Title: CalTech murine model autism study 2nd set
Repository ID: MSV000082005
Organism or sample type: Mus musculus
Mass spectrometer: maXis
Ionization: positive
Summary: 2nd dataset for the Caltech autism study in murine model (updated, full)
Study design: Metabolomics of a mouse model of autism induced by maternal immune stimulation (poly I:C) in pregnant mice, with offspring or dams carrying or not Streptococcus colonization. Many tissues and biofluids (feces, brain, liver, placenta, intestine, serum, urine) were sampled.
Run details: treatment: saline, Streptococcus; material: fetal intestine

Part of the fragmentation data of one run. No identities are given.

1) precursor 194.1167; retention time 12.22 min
194.120 [100]  135.043 [22]  137.052 [10]  176.079 [8]  167.068 [7]  135.128 [4]

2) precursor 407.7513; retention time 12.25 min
184.075 [100]  185.079 [52]  174.989 [48]  203.016 [43]  337.164 [41]  399.356 [39]  140.984 [37]  208.926 [37]  367.196 [36]  86.099 [35]  225.053 [35]  199.136 [33]  142.998 [32]  306.184 [31]

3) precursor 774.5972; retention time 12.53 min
184.074 [100]  774.598 [32]  631.565 [10]  772.550 [8]  597.486 [7]  87.044 [7]  629.538 [7]  146.982 [6]  185.076 [6]  630.551 [6]  771.584 [4]  203.128 [4]

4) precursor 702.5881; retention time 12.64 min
184.074 [100]  540.538 [89]  522.526 [51]  284.295 [31]  541.538 [28]  256.262 [14]  561.490 [11]  523.525 [10]  266.282 [10]  700.488 [9]  698.957 [9]  699.456 [8]  702.580 [8]  185.076 [8]

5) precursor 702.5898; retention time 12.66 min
184.073 [100]  540.536 [66]  522.523 [53]  698.959 [15]  541.540 [14]  266.283 [13]  700.488 [13]  523.528 [11]  561.489 [10]  302.308 [10]  284.294 [10]  504.523 [9]  699.457 [9]  254.280 [7]

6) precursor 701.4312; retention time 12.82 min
701.430 [100]  184.073 [76]  698.448 [18]  698.945 [10]  699.459 [6]

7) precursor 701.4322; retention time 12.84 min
184.074 [100]  701.432 [98]  698.462 [19]  698.946 [16]  125.002 [6]  699.442 [6]  185.081 [5]

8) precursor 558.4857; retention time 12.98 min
558.492 [100]  284.299 [17]  556.367 [10]  457.282 [8]  556.528 [8]  254.285 [7]  254.253 [6]  266.285 [6]  538.556 [5]  133.092 [5]  473.968 [5]  147.115 [5]  98.106 [5]  556.493 [5]

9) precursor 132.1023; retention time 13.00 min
86.095 [100]  132.100 [67]  111.020 [32]  89.002 [21]  100.018 [18]  111.001 [14]  97.014 [14]  127.038 [13]  108.888 [12]  110.018 [12]  120.022 [12]  115.965 [10]  112.017 [9]  121.965 [9]

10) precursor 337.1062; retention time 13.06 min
337.105 [100]  335.218 [15]  221.157 [11]  81.072 [8]  321.324 [7]  335.179 [7]  335.136 [6]  213.203 [6]  329.982 [5]  332.876 [5]  202.183 [5]  236.051 [5]  300.087 [5]

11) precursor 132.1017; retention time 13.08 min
86.096 [100]  132.104 [80]  111.017 [50]  120.027 [34]  106.018 [33]  97.010 [22]  121.025 [16]  74.933 [13]  115.966 [13]  128.922 [12]  88.943 [11]  120.963 [10]

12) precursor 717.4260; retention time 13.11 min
717.422 [100]  497.279 [94]  498.280 [34]  184.074 [21]  441.216 [15]  577.519 [10]  497.219 [8]  87.044 [7]  228.148 [6]  193.157 [5]  151.115 [5]  99.079 [5]  442.218 [4]  499.284 [4]

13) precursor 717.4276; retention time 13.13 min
497.279 [100]  717.422 [98]  184.070 [57]  498.284 [43]  577.516 [26]  243.139 [14]  498.240 [13]  200.123 [11]  575.517 [10]  714.470 [9]  193.158 [8]  578.511 [8]  151.118 [8]  299.729 [7]

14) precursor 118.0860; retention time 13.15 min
118.087 [100]  94.945 [4]

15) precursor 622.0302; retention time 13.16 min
622.031 [100]  619.369 [60]  620.370 [15]  81.032 [10]  233.178 [7]  540.000 [6]  515.330 [6]  99.080 [6]  395.963 [5]  558.011 [5]  302.718 [5]  219.944 [5]  619.458 [5]  349.985 [5]

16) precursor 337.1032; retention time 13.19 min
335.227 [100]  335.138 [83]  139.149 [81]  335.172 [64]  131.045 [61]  179.068 [61]  317.008 [61]  190.897 [56]  277.218 [56]  291.217 [56]  335.287 [39]  233.869 [36]  240.234 [31]

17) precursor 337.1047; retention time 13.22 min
337.104 [100]  335.218 [21]  209.079 [12]  153.124 [10]  137.132 [10]  115.965 [9]  320.337 [8]  208.913 [8]  262.217 [8]

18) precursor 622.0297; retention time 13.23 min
622.029 [100]  619.370 [48]  620.372 [15]  573.369 [12]  413.988 [9]  393.974 [8]  599.016 [7]  618.401 [6]  194.153 [6]  215.136 [6]  344.910 [6]  521.014 [6]  223.925 [6]  411.969 [6]

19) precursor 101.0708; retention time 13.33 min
101.069 [100]  98.004 [9]

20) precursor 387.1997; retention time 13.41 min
387.201 [100]  385.254 [62]  385.145 [12]  341.193 [11]  385.315 [9]  139.121 [9]  340.785 [7]  362.902 [7]  89.060 [6]  385.184 [6]  281.029 [5]  206.894 [5]  339.350 [5]  190.894 [4]

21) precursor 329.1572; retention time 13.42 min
329.159 [100]  263.889 [17]  80.947 [15]  281.903 [14]  248.040 [12]  253.906 [11]  282.891 [10]  327.248 [10]  121.102 [9]  205.864 [9]  246.884 [9]  90.974 [9]  287.120 [8]  317.289 [8]

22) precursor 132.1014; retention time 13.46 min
132.101 [100]  111.021 [37]  106.015 [33]  86.099 [27]  121.966 [26]  89.001 [23]  112.024 [15]  97.011 [12]  88.004 [10]  126.969 [7]  87.872 [6]  113.017 [4]

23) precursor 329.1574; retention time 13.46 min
329.159 [100]  281.900 [27]  253.913 [21]  263.895 [16]  286.907 [16]  258.883 [14]  317.090 [13]  232.861 [12]  266.188 [11]  207.128 [11]  80.944 [10]  262.893 [10]  282.869 [10]  219.909 [9]

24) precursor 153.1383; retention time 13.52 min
153.139 [100]  113.035 [6]

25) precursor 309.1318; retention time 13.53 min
309.134 [100]  285.007 [10]  270.283 [8]  220.125 [7]  265.173 [6]  178.055 [6]  190.904 [6]  268.308 [5]  307.156 [5]  146.008 [5]  80.949 [5]  227.117 [4]  239.134 [4]

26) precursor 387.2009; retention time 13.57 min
387.197 [100]  385.258 [40]  341.197 [26]  370.274 [10]  121.952 [9]  180.981 [9]  283.093 [9]  214.147 [7]  385.194 [6]  274.045 [6]  385.125 [5]  135.059 [5]

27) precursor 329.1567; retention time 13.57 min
329.158 [100]  286.911 [15]  262.894 [14]  263.891 [14]  222.869 [11]  239.877 [11]  247.884 [11]  281.906 [10]  184.985 [10]  310.315 [10]  135.971 [9]  145.017 [9]  236.952 [9]  253.917 [9]

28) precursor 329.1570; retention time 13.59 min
329.156 [100]  263.886 [25]  158.965 [22]  264.892 [22]  235.899 [17]  258.885 [14]  281.894 [14]  253.910 [13]  299.913 [11]  281.854 [9]  283.151 [9]  265.894 [9]  267.195 [9]  135.116 [8]

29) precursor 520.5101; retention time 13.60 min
264.268 [100]  520.506 [64]  265.272 [16]  282.279 [9]  252.273 [7]  517.335 [6]  502.493 [5]

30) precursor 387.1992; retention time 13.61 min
387.198 [100]  385.255 [33]  385.214 [13]  385.188 [10]  151.977 [6]  258.975 [6]  384.685 [5]  130.949 [4]  342.199 [4]  184.169 [4]  379.964 [4]  216.924 [3]  341.190 [3]  347.903 [3]
